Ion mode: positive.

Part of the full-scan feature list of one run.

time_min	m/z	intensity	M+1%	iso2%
7.65	269.088	5.9e1	-	-
7.65	598.319	5.7e1	-	-
7.77	128.957	4.5e1	-	-
7.89	549.310	1.4e2	35	-
7.89	567.324	6.7e1	-	-
7.90	567.317	6.8e1	-	-
8.32	158.965	8.9e1	-	-
8.35	128.956	5.0e1	-	-
8.46	130.970	4.6e1	-	-
8.47	112.019	4.8e1	-	-
8.84	158.966	8.0e1	-	-
8.94	141.962	1.0e2	-	-
9.01	387.186	2.8e2	33	-
9.02	432.245	1.1e2	-	-
9.03	418.227	8.9e1	-	-
9.05	432.240	1.0e2	-	-
9.21	141.963	9.3e1	-	-
9.31	158.966	7.6e1	-	-
9.43	158.966	6.8e1	-	-
9.69	141.964	8.6e1	-	-
9.83	141.964	8.8e1	-	-
9.89	113.970	4.8e1	-	-
9.92	112.018	5.4e1	-	-
10.10	158.966	6.8e1	-	-
10.20	113.968	6.6e1	-	-
10.23	158.966	5.4e1	-	-
10.24	353.274	4.7e1	-	-
10.33	158.966	5.8e1	-	-
10.49	353.274	9.0e1	-	-
10.50	694.400	4.7e1	-	-
10.60	519.333	7.8e1	-	-
10.60	476.284	7.4e1	-	-
10.60	113.968	4.9e1	-	-
10.64	518.327	2.6e2	-	-
10.76	353.274	4.6e1	-	-
10.89	518.329	1.2e2	-	-
10.91	277.222	8.3e1	-	-
10.95	141.966	7.7e1	-	-
10.99	333.251	9.2e1	-	-
11.03	333.246	9.0e1	-	-
11.07	277.221	6.1e1	-	-
11.10	478.297	7.4e1	-	-
11.13	113.969	4.5e1	-	-
11.14	520.345	3.2e2	33	-
11.30	333.249	1.2e2	18	-
11.31	487.247	8.5e1	-	-
11.32	487.252	9.5e1	-	-
11.32	522.293	4.4e1	-	-
11.35	335.265	7.4e1	-	-
11.36	478.298	2.0e2	-	-
11.36	469.234	4.4e1	-	-
11.38	113.967	4.4e1	-	-
11.43	520.342	6.0e2	32	-
11.43	579.284	5.7e1	-	-
11.47	353.276	5.2e1	-	-
11.49	487.253	4.9e1	-	-
11.53	487.247	5.2e1	-	-
11.59	335.265	5.6e1	-	-
11.60	478.301	1.1e2	-	-
11.64	487.257	4.6e1	-	-
11.64	335.260	4.9e1	-	-
11.69	521.344	8.8e1	-	-
11.91	141.966	6.4e1	-	-
11.94	335.279	8.3e1	-	-
11.95	141.960	5.7e1	-	-
11.95	379.309	4.4e1	-	-
11.96	357.265	5.8e1	-	-
11.97	401.294	7.2e1	-	-
12.00	357.270	5.4e1	-	-
12.00	380.342	4.5e1	24	-
12.08	141.966	7.9e1	8	-
12.14	141.962	5.0e1	-	-
12.22	141.967	6.7e1	-	-
12.27	139.990	5.1e1	-	-
12.42	522.359	6.2e1	-	-
12.45	111.523	4.5e1	-	-
12.47	141.963	5.9e1	-	-
12.57	184.986	4.5e1	-	-
12.68	141.961	5.1e1	-	-
12.69	139.990	5.4e1	-	-
12.73	141.968	6.1e1	-	-
12.83	139.993	5.9e1	-	-
12.88	184.990	5.1e1	-	-
12.99	139.993	6.1e1	-	-
13.23	143.963	5.8e1	-	-
13.38	311.262	1.4e2	-	-
13.38	447.259	4.6e1	-	-
13.44	143.965	5.3e1	-	-
13.54	311.260	8.4e1	-	-
13.54	143.963	5.5e1	-	-
13.55	139.990	6.9e1	-	-
13.69	311.262	8.0e1	-	-
13.86	243.887	4.9e1	-	-
14.05	243.891	5.2e1	-	-
14.13	182.969	4.4e1	-	-
14.16	139.992	8.3e1	-	-
14.20	243.887	4.6e1	-	-
14.22	139.993	7.3e1	-	-
14.27	447.255	1.2e2	29	-
14.28	465.264	1.2e2	-	-
14.28	139.991	7.2e1	-	-
14.32	141.981	5.7e1	-	-
14.50	143.963	6.0e1	-	-
14.52	313.278	6.0e1	-	-
14.54	143.966	6.3e1	-	-
14.54	243.890	5.9e1	-	-
14.60	243.887	6.4e1	-	-
14.61	143.962	6.5e1	-	-
14.62	447.258	6.4e1	-	-
14.65	637.306	1.3e2	48	-
14.66	140.997	4.6e1	-	-
14.78	447.253	7.2e1	-	-
14.81	141.000	5.1e1	-	-
14.84	243.890	7.5e1	-	-
14.86	282.285	9.1e1	-	-
14.90	184.989	8.3e1	12	-
14.91	243.890	8.4e1	28	-
14.98	182.967	5.7e1	-	-
14.99	186.984	4.4e1	-	-
15.01	243.889	8.9e1	-	-
15.01	182.965	6.8e1	-	-
15.08	140.998	7.2e1	-	-
15.09	141.986	9.4e1	-	-
15.09	113.019	8.6e1	-	-
15.10	143.964	1.1e2	-	-
15.10	223.993	5.0e1	-	-
15.12	111.523	1.3e2	-	-
15.12	243.890	1.1e2	24	-
15.13	111.018	7.7e2	-	-
15.13	139.992	1.9e2	-	-
15.14	140.998	7.4e1	-	-
15.14	182.967	7.3e1	19	-
15.15	100.014	6.4e1	-	-
15.17	100.511	1.9e2	-	-
15.17	184.990	1.2e2	-	-
15.17	115.968	5.1e1	-	-
15.19	112.018	4.0e2	-	-
15.19	112.521	8.3e1	-	-
15.24	186.987	5.5e1	20	-
15.25	245.886	4.6e1	-	-
15.26	223.995	4.9e1	-	-
15.27	145.959	4.6e1	-	-
15.29	243.892	9.3e1	-	-
15.29	182.968	7.9e1	-	-
15.31	143.961	8.4e1	-	-
15.33	144.986	5.9e1	-	-
15.36	245.886	4.9e1	-	-
15.39	552.550	4.5e1	-	-
15.43	243.889	8.0e1	-	-
15.45	182.966	6.6e1	-	-
15.46	550.535	4.9e1	-	-
15.51	538.532	4.8e1	-	-
15.51	540.552	4.7e1	-	-
15.52	592.581	5.0e1	-	-
15.52	223.994	4.4e1	-	-
15.53	548.522	4.6e1	-	-
15.53	144.989	5.6e1	-	-
15.53	578.564	4.5e1	-	-
15.54	243.887	7.4e1	-	-
15.54	590.572	4.9e1	-	-
15.57	536.525	6.0e1	-	-
15.57	552.555	5.1e1	-	-
15.59	384.348	5.1e1	-	-
15.59	339.347	4.9e1	-	-
15.61	538.537	5.5e1	-	-
15.61	140.998	5.3e1	-	-
15.63	588.553	4.5e1	-	-
15.64	564.556	5.7e1	-	-
15.65	552.550	6.4e1	-	-
15.65	384.352	5.9e1	-	-
15.65	606.603	4.6e1	-	-
15.66	406.332	1.0e2	28	-
15.66	566.566	5.3e1	-	-
15.66	594.601	5.0e1	-	-
15.67	580.574	5.5e1	-	-
15.68	338.345	1.8e2	-	-
15.68	143.965	7.2e1	-	-
15.68	339.354	5.2e1	-	-
15.68	540.555	4.4e1	-	-
15.69	562.541	4.7e1	-	-
15.70	550.534	6.1e1	-	-
15.71	566.573	6.0e1	-	-
15.71	568.573	5.0e1	-	-
15.71	758.493	4.7e1	-	-
15.74	632.604	4.5e1	-	-
15.74	338.347	1.1e2	-	-
15.76	590.564	5.1e1	-	-
15.78	143.964	5.0e1	-	-
15.78	395.225	5.0e1	-	-
15.79	618.591	4.9e1	-	-
15.79	636.649	4.7e1	-	-
15.80	243.889	5.6e1	-	-
15.80	564.556	5.3e1	-	-
15.80	594.596	5.6e1	-	-
15.81	592.587	5.2e1	-	-
15.82	566.561	6.5e1	-	-
15.83	620.615	5.0e1	58	-
15.85	590.572	5.5e1	-	-
15.85	608.611	5.5e1	-	-
15.86	184.992	5.6e1	-	-
15.86	524.509	4.4e1	-	-
15.87	552.548	6.7e1	-	-
15.88	576.557	5.8e1	-	-
15.88	622.621	4.6e1	-	-
15.89	564.545	5.8e1	-	-
15.89	606.606	5.3e1	-	-
15.89	536.517	4.8e1	-	-
15.91	144.987	7.5e1	-	-
15.91	634.623	5.4e1	55	-
15.91	650.656	4.8e1	-	-
15.92	618.599	4.5e1	-	-
15.92	624.631	4.5e1	-	-
15.94	578.570	6.4e1	-	-
15.94	604.578	5.9e1	-	-
15.94	568.575	5.2e1	-	-
15.95	564.554	6.3e1	-	-
15.96	284.299	1.1e2	-	-
15.96	622.627	5.2e1	-	-
15.96	608.605	5.0e1	-	-
15.96	576.544	4.7e1	-	-
15.96	588.551	4.7e1	-	-
15.96	536.513	4.5e1	-	-
15.98	538.540	4.9e1	-	-
15.99	566.570	6.7e1	-	-
16.00	590.563	5.2e1	-	-
16.00	243.890	4.4e1	-	-
16.01	578.559	6.1e1	-	-
16.01	562.537	5.2e1	-	-
16.02	650.664	4.4e1	-	-
16.02	310.313	4.6e2	25	-
16.02	552.542	5.8e1	-	-
16.02	582.593	5.2e1	-	-
16.03	618.586	5.2e1	-	-
16.05	581.582	4.5e1	-	-
16.06	552.552	7.0e1	-	-
16.06	184.987	5.0e1	-	-
16.07	568.574	5.1e1	-	-
16.07	638.659	4.5e1	-	-
16.08	592.586	6.3e1	-	-
16.10	636.631	5.8e1	-	-
16.11	576.550	4.9e1	-	-
16.12	550.534	6.2e1	-	-
16.13	606.596	6.4e1	-	-
16.13	594.600	6.0e1	-	-
16.13	607.593	5.1e1	-	-
16.13	608.609	5.4e1	-	-
16.13	604.583	5.3e1	-	-
16.14	582.595	4.8e1	-	-
16.14	630.604	4.7e1	-	-
16.15	338.349	7.0e1	-	-
16.15	594.593	6.3e1	-	-
16.15	622.620	5.7e1	50	-
16.15	620.602	5.5e1	-	-
16.15	634.624	4.4e1	-	-
16.16	564.550	5.7e1	-	-
16.16	554.564	4.9e1	-	-
16.17	336.330	1.4e2	-	-
16.17	662.657	4.4e1	-	-
16.19	566.560	6.1e1	-	-
16.19	592.579	6.0e1	-	-
16.21	620.608	6.2e1	-	-
16.21	580.585	6.0e1	-	-
16.21	630.591	4.4e1	-	-
16.22	608.613	5.2e1	-	-
16.22	594.602	4.9e1	-	-
16.22	624.631	4.9e1	-	-
16.22	664.654	4.8e1	-	-
16.24	538.533	5.4e1	-	-
16.24	144.985	8.3e1	-	-
16.24	590.558	5.8e1	-	-
16.25	552.550	5.2e1	-	-
16.26	632.612	5.8e1	-	-
16.27	650.649	4.6e1	-	-
16.29	576.541	4.9e1	-	-
16.29	582.588	4.7e1	-	-
16.29	592.577	5.6e1	-	-
16.29	634.621	5.0e1	-	-
16.33	648.637	4.7e1	-	-
16.35	608.605	5.9e1	-	-
16.35	606.582	5.1e1	-	-
16.35	636.632	4.9e1	62	-
16.36	604.577	5.2e1	-	-
16.36	618.584	4.5e1	-	-
16.38	646.631	4.6e1	-	-
16.40	144.987	7.9e1	-	-
16.41	566.562	5.4e1	-	-
16.41	550.532	4.9e1	-	-
16.42	610.185	8.7e1	58	44
16.42	568.581	5.4e1	-	-
16.44	604.572	4.7e1	-	-
16.45	111.019	9.0e1	-	-
16.45	594.595	5.4e1	-	-
16.48	144.987	8.0e1	-	-
16.51	338.345	5.0e1	33	-
16.53	606.593	5.1e1	-	-
16.57	101.073	1.5e2	-	-
16.57	576.544	4.6e1	-	-
16.57	592.570	5.4e1	-	-
16.57	580.574	4.7e1	-	-
16.57	550.537	4.4e1	-	-
16.58	566.565	4.7e1	-	-
16.58	582.592	4.4e1	-	-
16.59	620.608	5.5e1	-	-
16.59	338.350	4.7e1	-	-
16.63	622.620	5.2e1	-	-
16.64	436.346	5.8e1	-	-
16.64	566.556	4.6e1	-	-
16.65	803.545	1.4e2	-	-
16.66	413.268	6.9e2	30	-
16.66	391.287	6.3e2	-	-
16.66	392.296	1.9e2	-	-
16.66	149.027	1.8e2	17	-
16.66	279.163	7.4e1	-	-
16.68	393.302	2.3e2	-	-
16.68	371.324	7.1e1	-	-
16.68	592.585	5.5e1	-	-
16.72	338.344	4.6e1	-	-
16.73	580.570	5.1e1	-	-
16.74	581.580	4.4e1	-	-
16.76	664.668	4.5e1	-	-
16.79	646.619	4.8e1	53	-
16.79	537.171	5.9e1	-	-
16.80	634.625	5.2e1	-	-
16.83	102.129	4.5e1	-	-
16.86	144.988	6.6e1	-	-
16.86	632.603	4.6e1	-	-
16.87	620.601	5.3e1	-	-
16.87	568.580	4.6e1	-	-
16.90	622.621	5.6e1	-	-
16.90	610.615	4.5e1	-	-
16.90	634.629	5.1e1	-	-
16.90	648.636	4.7e1	-	-
16.91	608.593	5.0e1	-	-
16.91	578.566	4.5e1	-	-
16.92	594.597	5.3e1	-	-
16.92	604.574	4.6e1	-	-
16.98	406.336	9.4e1	-	-
16.99	339.343	1.3e3	-	-
16.99	675.678	3.3e2	56	-
16.99	321.320	2.0e2	22	-
16.99	228.199	1.4e2	-	-
16.99	338.788	1.4e2	-	-
17.00	250.180	2.7e2	-	-
17.00	266.176	1.3e2	-	-
17.02	636.637	5.3e1	-	-
17.03	622.613	6.0e1	-	-
17.05	592.578	6.0e1	-	-
17.05	604.565	5.6e1	-	-
17.05	550.537	4.7e1	-	-
17.06	576.548	5.4e1	-	-
17.06	596.607	5.3e1	-	-
17.06	650.649	5.9e1	-	-
17.06	578.573	5.0e1	-	-
17.07	563.534	4.6e1	-	-
17.07	605.573	4.6e1	-	-
17.08	632.613	5.6e1	-	-
17.08	648.642	5.2e1	-	-
17.08	646.625	4.9e1	-	-
17.09	616.571	4.6e1	-	-
17.09	562.529	4.5e1	-	-
17.10	594.583	7.3e1	-	-
17.10	604.575	7.1e1	-	-
17.10	538.531	5.3e1	-	-
17.11	708.513	1.1e2	55	-
17.11	742.497	1.1e2	-	-
17.11	593.575	4.9e1	-	-
17.11	652.658	4.5e1	-	-
17.11	750.523	3.2e2	51	15
17.11	663.458	1.2e2	45	-
17.11	763.517	1.0e2	-	-
17.11	743.516	5.2e1	-	-
17.11	635.613	4.4e1	-	-
17.12	764.536	1.9e2	46	-
17.12	685.438	1.1e2	-	-
17.12	633.601	5.2e1	-	-
17.13	606.594	7.6e1	-	-
17.13	636.639	5.5e1	-	-
17.14	619.595	4.6e1	-	-
17.15	608.612	7.3e1	-	-
17.15	581.575	4.6e1	-	-
17.15	647.624	4.5e1	-	-
17.15	579.560	4.5e1	-	-
17.16	566.561	6.4e1	-	-
17.16	666.667	5.1e1	-	-
17.17	339.347	6.0e1	-	-
17.17	102.131	6.2e1	-	-
17.18	564.551	6.8e1	58	-
17.18	596.598	6.5e1	-	-
17.18	554.559	4.8e1	-	-
17.19	634.621	6.4e1	66	-
17.19	632.604	5.8e1	-	-
17.20	644.607	5.1e1	-	-
17.21	622.626	7.6e1	-	-
17.21	646.617	5.9e1	-	-
17.21	648.635	5.8e1	-	-
17.21	568.575	5.8e1	-	-
17.21	621.613	4.8e1	-	-
17.22	676.658	5.7e1	-	-
17.22	574.526	4.5e1	-	-
17.23	618.594	7.6e1	-	-
